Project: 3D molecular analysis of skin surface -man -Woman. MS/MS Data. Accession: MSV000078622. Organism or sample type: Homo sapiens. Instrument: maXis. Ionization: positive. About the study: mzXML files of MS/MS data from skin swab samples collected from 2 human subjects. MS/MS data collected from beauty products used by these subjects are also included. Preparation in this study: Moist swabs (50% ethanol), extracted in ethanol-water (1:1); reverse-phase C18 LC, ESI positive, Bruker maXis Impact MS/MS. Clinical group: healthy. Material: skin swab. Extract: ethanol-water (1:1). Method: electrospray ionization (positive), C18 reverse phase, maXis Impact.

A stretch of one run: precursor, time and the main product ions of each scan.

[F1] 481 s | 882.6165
# | m/e | Abundance [%]
1 | 270.978 | 70
2 | 315.004 | 100
3 | 408.913 | 73
4 | 527.298 | 73
5 | 603.127 | 77
6 | 835.121 | 72
7 | 846.907 | 73
8 | 864.698 | 83
9 | 867.251 | 73
10 | 882.618 | 91

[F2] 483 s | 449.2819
# | m/e | Abundance [%]
1 | 211.103 | 15
2 | 233.200 | 13
3 | 245.138 | 15
4 | 273.071 | 11
5 | 381.301 | 100
6 | 382.299 | 26
7 | 383.302 | 11
8 | 447.112 | 11
9 | 447.288 | 16
10 | 447.372 | 12

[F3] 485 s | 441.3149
# | m/e | Abundance [%]
1 | 127.037 | 11
2 | 171.112 | 17
3 | 184.898 | 17
4 | 312.319 | 19
5 | 323.221 | 15
6 | 381.302 | 35
7 | 408.269 | 16
8 | 408.780 | 16
9 | 439.319 | 20
10 | 441.318 | 100

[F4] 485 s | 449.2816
# | m/e | Abundance [%]
1 | 243.940 | 42
2 | 271.256 | 44
3 | 314.998 | 43
4 | 381.295 | 100
5 | 383.301 | 47
6 | 404.366 | 44
7 | 409.179 | 41
8 | 415.251 | 48
9 | 432.165 | 40
10 | 447.099 | 58

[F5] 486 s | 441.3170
# | m/e | Abundance [%]
1 | 371.177 | 22
2 | 372.939 | 24
3 | 381.288 | 22
4 | 408.772 | 28
5 | 413.004 | 22
6 | 420.353 | 26
7 | 438.314 | 22
8 | 439.236 | 30
9 | 439.339 | 26
10 | 441.315 | 100

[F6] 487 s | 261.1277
# | m/e | Abundance [%]
1 | 80.105 | 41
2 | 149.011 | 32
3 | 149.945 | 27
4 | 177.093 | 32
5 | 183.973 | 29
6 | 208.141 | 33
7 | 212.859 | 31
8 | 217.148 | 32
9 | 259.081 | 29
10 | 261.130 | 100

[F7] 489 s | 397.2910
# | m/e | Abundance [%]
1 | 199.001 | 20
2 | 204.090 | 23
3 | 215.796 | 37
4 | 244.123 | 20
5 | 311.174 | 23
6 | 313.154 | 19
7 | 358.142 | 22
8 | 362.195 | 20
9 | 395.456 | 27
10 | 397.292 | 100

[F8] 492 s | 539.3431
# | m/e | Abundance [%]
1 | 135.006 | 22
2 | 270.993 | 17
3 | 286.964 | 17
4 | 454.281 | 24
5 | 465.239 | 21
6 | 502.655 | 17
7 | 534.732 | 20
8 | 537.344 | 19
9 | 537.360 | 18
10 | 539.348 | 100

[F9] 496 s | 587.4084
# | m/e | Abundance [%]
1 | 135.003 | 13
2 | 251.084 | 13
3 | 450.978 | 12
4 | 539.007 | 12
5 | 539.343 | 13
6 | 539.680 | 15
7 | 543.905 | 11
8 | 568.369 | 11
9 | 585.346 | 13
10 | 587.413 | 100

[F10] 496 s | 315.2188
# | m/e | Abundance [%]
1 | 129.052 | 100
2 | 257.184 | 98
3 | 311.198 | 48
4 | 313.204 | 68
5 | 313.241 | 84

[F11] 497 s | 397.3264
# | m/e | Abundance [%]
1 | 262.706 | 7
2 | 290.307 | 8
3 | 302.937 | 8
4 | 329.237 | 7
5 | 359.276 | 8
6 | 362.698 | 6
7 | 367.333 | 9
8 | 380.765 | 8
9 | 395.308 | 8
10 | 397.327 | 100

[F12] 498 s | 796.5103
# | m/e | Abundance [%]
1 | 228.949 | 11
2 | 779.455 | 13
3 | 780.083 | 12
4 | 787.605 | 11
5 | 790.321 | 12
6 | 793.557 | 14
7 | 793.652 | 100
8 | 794.549 | 19
9 | 794.650 | 71
10 | 796.518 | 70

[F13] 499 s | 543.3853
# | m/e | Abundance [%]
1 | 132.981 | 23
2 | 315.719 | 22
3 | 336.937 | 23
4 | 418.005 | 23
5 | 441.293 | 23
6 | 523.998 | 34
7 | 524.327 | 25
8 | 524.655 | 21
9 | 540.337 | 23
10 | 543.381 | 100

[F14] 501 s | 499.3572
# | m/e | Abundance [%]
1 | 226.951 | 100
2 | 247.017 | 16
3 | 265.971 | 18
4 | 297.791 | 17
5 | 381.173 | 17
6 | 427.202 | 16
7 | 479.969 | 15
8 | 480.301 | 14
9 | 496.884 | 16
10 | 499.361 | 96

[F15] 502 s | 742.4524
# | m/e | Abundance [%]
1 | 353.304 | 16
2 | 643.415 | 12
3 | 696.891 | 14
4 | 708.460 | 100
5 | 708.965 | 98
6 | 709.455 | 54
7 | 709.964 | 18
8 | 725.089 | 13
9 | 731.313 | 13
10 | 742.452 | 15

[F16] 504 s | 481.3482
# | m/e | Abundance [%]
1 | 238.033 | 8
2 | 269.191 | 7
3 | 334.335 | 7
4 | 341.207 | 8
5 | 344.368 | 6
6 | 381.317 | 6
7 | 413.287 | 7
8 | 433.879 | 6
9 | 479.242 | 8
10 | 481.351 | 100

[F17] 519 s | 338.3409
# | m/e | Abundance [%]
1 | 111.127 | 26
2 | 149.133 | 22
3 | 184.162 | 23
4 | 190.899 | 27
5 | 198.194 | 23
6 | 220.215 | 28
7 | 270.977 | 44
8 | 303.303 | 36
9 | 304.307 | 25
10 | 338.341 | 100

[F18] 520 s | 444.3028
# | m/e | Abundance [%]
1 | 253.192 | 14
2 | 254.115 | 10
3 | 306.890 | 8
4 | 329.328 | 9
5 | 371.844 | 9
6 | 424.139 | 9
7 | 433.324 | 11
8 | 441.771 | 9
9 | 442.331 | 9
10 | 444.305 | 100

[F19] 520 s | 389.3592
# | m/e | Abundance [%]
1 | 113.131 | 24
2 | 148.960 | 21
3 | 149.024 | 100
4 | 167.033 | 40
5 | 183.067 | 24
6 | 251.924 | 19
7 | 296.347 | 27
8 | 321.977 | 22
9 | 331.180 | 33
10 | 387.236 | 20

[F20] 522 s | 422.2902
# | m/e | Abundance [%]
1 | 122.104 | 21
2 | 152.997 | 22
3 | 176.149 | 19
4 | 226.889 | 19
5 | 270.979 | 20
6 | 352.885 | 19
7 | 353.188 | 26
8 | 382.219 | 21
9 | 420.242 | 19
10 | 422.296 | 100

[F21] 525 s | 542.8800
# | m/e | Abundance [%]
1 | 111.037 | 36
2 | 134.998 | 43
3 | 200.954 | 36
4 | 270.977 | 33
5 | 273.078 | 36
6 | 275.930 | 34
7 | 474.948 | 38
8 | 541.272 | 34
9 | 541.379 | 56
10 | 542.884 | 100

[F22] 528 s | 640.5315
# | m/e | Abundance [%]
1 | 135.004 | 60
2 | 226.949 | 100
3 | 270.974 | 67
4 | 283.269 | 67
5 | 582.995 | 65
6 | 604.325 | 68
7 | 604.420 | 60
8 | 605.901 | 58
9 | 609.768 | 60
10 | 628.201 | 64

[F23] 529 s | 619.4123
# | m/e | Abundance [%]
1 | 223.973 | 22
2 | 226.955 | 22
3 | 265.949 | 24
4 | 350.888 | 22
5 | 401.953 | 24
6 | 470.404 | 24
7 | 611.883 | 35
8 | 617.216 | 34
9 | 617.429 | 69
10 | 619.414 | 100

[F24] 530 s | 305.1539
# | m/e | Abundance [%]
1 | 160.966 | 14
2 | 176.102 | 13
3 | 278.116 | 16
4 | 284.038 | 8
5 | 286.920 | 6
6 | 303.114 | 11
7 | 305.158 | 100

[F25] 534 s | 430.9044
# | m/e | Abundance [%]
1 | 114.151 | 19
2 | 158.957 | 19
3 | 210.104 | 15
4 | 226.951 | 100
5 | 320.867 | 18
6 | 362.194 | 21
7 | 428.215 | 19
8 | 428.365 | 27
9 | 428.730 | 19
10 | 429.389 | 16

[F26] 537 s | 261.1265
# | m/e | Abundance [%]
1 | 155.099 | 39
2 | 162.992 | 24
3 | 220.791 | 34
4 | 241.107 | 82
5 | 259.071 | 56
6 | 259.116 | 100

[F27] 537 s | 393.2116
# | m/e | Abundance [%]
1 | 149.023 | 11
2 | 158.965 | 12
3 | 226.958 | 12
4 | 253.144 | 10
5 | 280.981 | 10
6 | 346.217 | 12
7 | 375.356 | 10
8 | 391.207 | 11
9 | 391.244 | 13
10 | 393.211 | 100

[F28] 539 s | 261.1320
# | m/e | Abundance [%]
1 | 105.065 | 5
2 | 145.001 | 9
3 | 155.097 | 1
4 | 158.175 | 3
5 | 249.727 | 10
6 | 259.076 | 10
7 | 259.123 | 10
8 | 259.155 | 6
9 | 261.132 | 100

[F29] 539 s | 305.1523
# | m/e | Abundance [%]
1 | 107.866 | 20
2 | 188.944 | 21
3 | 206.777 | 20
4 | 264.883 | 27
5 | 269.829 | 18
6 | 290.277 | 23
7 | 303.102 | 45
8 | 303.148 | 40
9 | 303.301 | 18
10 | 305.157 | 100

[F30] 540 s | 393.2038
# | m/e | Abundance [%]
1 | 129.066 | 43
2 | 149.021 | 41
3 | 167.034 | 46
4 | 203.124 | 39
5 | 255.935 | 32
6 | 289.704 | 7
7 | 391.197 | 100
8 | 391.319 | 47

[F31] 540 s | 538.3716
# | m/e | Abundance [%]
1 | 195.060 | 33
2 | 251.128 | 28
3 | 270.977 | 28
4 | 470.918 | 25
5 | 497.248 | 36
6 | 507.817 | 32
7 | 535.399 | 32
8 | 535.471 | 30
9 | 536.427 | 25
10 | 538.374 | 100

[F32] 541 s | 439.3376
# | m/e | Abundance [%]
1 | 216.050 | 30
2 | 238.908 | 24
3 | 244.863 | 18
4 | 300.986 | 23
5 | 346.276 | 14
6 | 380.082 | 15
7 | 400.179 | 22
8 | 437.236 | 100
9 | 437.651 | 18
10 | 439.339 | 58

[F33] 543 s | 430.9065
# | m/e | Abundance [%]
1 | 158.965 | 16
2 | 202.042 | 12
3 | 226.953 | 100
4 | 226.994 | 15
5 | 227.969 | 13
6 | 347.051 | 13
7 | 350.709 | 13
8 | 362.926 | 22
9 | 428.241 | 15
10 | 429.286 | 13

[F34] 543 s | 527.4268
# | m/e | Abundance [%]
1 | 226.950 | 15
2 | 270.889 | 11
3 | 272.966 | 12
4 | 388.838 | 13
5 | 438.968 | 12
6 | 457.319 | 13
7 | 463.309 | 12
8 | 487.938 | 13
9 | 525.284 | 51
10 | 527.425 | 100

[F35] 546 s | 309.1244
# | m/e | Abundance [%]
1 | 243.943 | 49
2 | 265.138 | 47
3 | 273.881 | 31
4 | 307.160 | 40
5 | 307.258 | 38
6 | 309.125 | 100

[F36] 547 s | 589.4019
# | m/e | Abundance [%]
1 | 134.999 | 31
2 | 226.961 | 36
3 | 301.142 | 35
4 | 331.129 | 27
5 | 456.842 | 35
6 | 554.361 | 27
7 | 569.495 | 28
8 | 587.405 | 48
9 | 587.507 | 34
10 | 589.406 | 100

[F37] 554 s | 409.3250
# | m/e | Abundance [%]
1 | 134.127 | 23
2 | 135.000 | 29
3 | 150.092 | 22
4 | 184.898 | 22
5 | 257.833 | 19
6 | 262.833 | 20
7 | 270.974 | 25
8 | 364.908 | 26
9 | 406.706 | 19
10 | 409.328 | 100

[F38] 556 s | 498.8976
# | m/e | Abundance [%]
1 | 101.121 | 29
2 | 158.963 | 49
3 | 191.083 | 37
4 | 226.951 | 90
5 | 362.927 | 100
6 | 363.934 | 33
7 | 425.210 | 31
8 | 430.797 | 31
9 | 430.915 | 62
10 | 497.377 | 45

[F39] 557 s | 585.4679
# | m/e | Abundance [%]
1 | 135.011 | 19
2 | 226.948 | 21
3 | 243.938 | 23
4 | 284.260 | 15
5 | 336.920 | 14
6 | 362.929 | 14
7 | 383.064 | 13
8 | 434.377 | 15
9 | 555.501 | 15
10 | 585.465 | 100

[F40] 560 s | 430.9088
# | m/e | Abundance [%]
1 | 158.965 | 11
2 | 226.953 | 100
3 | 267.968 | 10
4 | 293.995 | 12
5 | 294.937 | 23
6 | 294.985 | 10
7 | 295.970 | 10
8 | 362.930 | 24
9 | 364.915 | 10
10 | 429.322 | 15

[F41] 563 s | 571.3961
# | m/e | Abundance [%]
1 | 135.009 | 13
2 | 226.961 | 17
3 | 371.162 | 11
4 | 391.111 | 12
5 | 407.180 | 15
6 | 431.908 | 14
7 | 505.050 | 13
8 | 567.915 | 12
9 | 569.317 | 54
10 | 571.396 | 100

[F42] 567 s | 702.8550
# | m/e | Abundance [%]
1 | 134.999 | 17
2 | 158.964 | 23
3 | 226.951 | 100
4 | 227.960 | 18
5 | 430.915 | 47
6 | 498.916 | 20
7 | 566.891 | 50
8 | 627.477 | 18
9 | 668.254 | 18
10 | 702.862 | 35

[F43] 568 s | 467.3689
# | m/e | Abundance [%]
1 | 129.983 | 7
2 | 135.004 | 8
3 | 226.955 | 11
4 | 240.730 | 10
5 | 265.964 | 10
6 | 324.109 | 8
7 | 357.077 | 8
8 | 453.746 | 11
9 | 465.243 | 8
10 | 467.373 | 100

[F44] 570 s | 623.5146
# | m/e | Abundance [%]
1 | 158.967 | 28
2 | 201.957 | 14
3 | 226.951 | 16
4 | 287.092 | 15
5 | 307.010 | 11
6 | 362.926 | 10
7 | 605.656 | 11
8 | 621.078 | 13
9 | 621.926 | 12
10 | 623.518 | 100

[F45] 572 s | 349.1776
# | m/e | Abundance [%]
1 | 75.049 | 52
2 | 102.077 | 51
3 | 258.985 | 67
4 | 276.965 | 60
5 | 279.026 | 56
6 | 310.672 | 78
7 | 346.788 | 63
8 | 347.135 | 100
9 | 347.165 | 53
10 | 347.206 | 60

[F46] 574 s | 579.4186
# | m/e | Abundance [%]
1 | 270.980 | 13
2 | 284.293 | 15
3 | 362.933 | 22
4 | 426.252 | 15
5 | 533.756 | 15
6 | 576.383 | 14
7 | 577.439 | 14
8 | 577.492 | 14
9 | 577.857 | 14
10 | 579.418 | 100

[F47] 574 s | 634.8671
# | m/e | Abundance [%]
1 | 158.968 | 43
2 | 226.952 | 81
3 | 318.867 | 23
4 | 362.925 | 100
5 | 430.915 | 77
6 | 498.905 | 30
7 | 566.897 | 23
8 | 608.687 | 21
9 | 631.469 | 25
10 | 632.459 | 33

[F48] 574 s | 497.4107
# | m/e | Abundance [%]
1 | 156.998 | 23
2 | 210.851 | 21
3 | 226.951 | 100
4 | 227.952 | 27
5 | 294.934 | 26
6 | 312.168 | 21
7 | 362.922 | 32
8 | 363.928 | 30
9 | 494.565 | 82
10 | 495.566 | 86

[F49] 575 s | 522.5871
# | m/e | Abundance [%]
1 | 75.934 | 70
2 | 226.952 | 64
3 | 237.005 | 60
4 | 270.152 | 56
5 | 284.300 | 60
6 | 297.139 | 74
7 | 298.365 | 63
8 | 320.864 | 100
9 | 362.926 | 58
10 | 485.777 | 62

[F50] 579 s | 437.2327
# | m/e | Abundance [%]
1 | 194.024 | 14
2 | 226.952 | 11
3 | 252.882 | 12
4 | 264.934 | 17
5 | 270.322 | 11
6 | 303.249 | 16
7 | 403.226 | 14
8 | 425.057 | 11
9 | 435.267 | 12
10 | 437.236 | 100

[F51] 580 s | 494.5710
# | m/e | Abundance [%]
1 | 158.960 | 10
2 | 226.954 | 30
3 | 294.941 | 9
4 | 355.987 | 10
5 | 362.926 | 28
6 | 386.918 | 10
7 | 424.766 | 11
8 | 430.914 | 16
9 | 438.197 | 9
10 | 494.565 | 100

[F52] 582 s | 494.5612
# | m/e | Abundance [%]
1 | 136.024 | 13
2 | 226.950 | 20
3 | 268.298 | 15
4 | 270.322 | 18
5 | 270.984 | 20
6 | 289.885 | 14
7 | 294.962 | 16
8 | 397.410 | 13
9 | 403.164 | 13
10 | 494.564 | 100

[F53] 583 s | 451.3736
# | m/e | Abundance [%]
1 | 135.000 | 41
2 | 243.948 | 38
3 | 270.153 | 41
4 | 274.257 | 41
5 | 301.050 | 30
6 | 303.122 | 35
7 | 315.006 | 30
8 | 320.872 | 31
9 | 381.298 | 100
10 | 449.371 | 49

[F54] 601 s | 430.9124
# | m/e | Abundance [%]
1 | 226.922 | 21
2 | 226.953 | 100
3 | 229.815 | 14
4 | 229.879 | 9
5 | 294.945 | 24
6 | 388.129 | 14
7 | 388.314 | 21
8 | 428.304 | 17
9 | 429.315 | 16

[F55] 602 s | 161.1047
# | m/e | Abundance [%]
1 | 99.970 | 100
2 | 104.050 | 82
3 | 105.047 | 84
4 | 114.953 | 86
5 | 127.158 | 66
6 | 133.078 | 80
7 | 139.156 | 92
8 | 146.098 | 76
9 | 149.841 | 94
10 | 158.952 | 90

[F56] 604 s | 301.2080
# | m/e | Abundance [%]
1 | 229.034 | 53
2 | 283.194 | 100
3 | 301.204 | 76
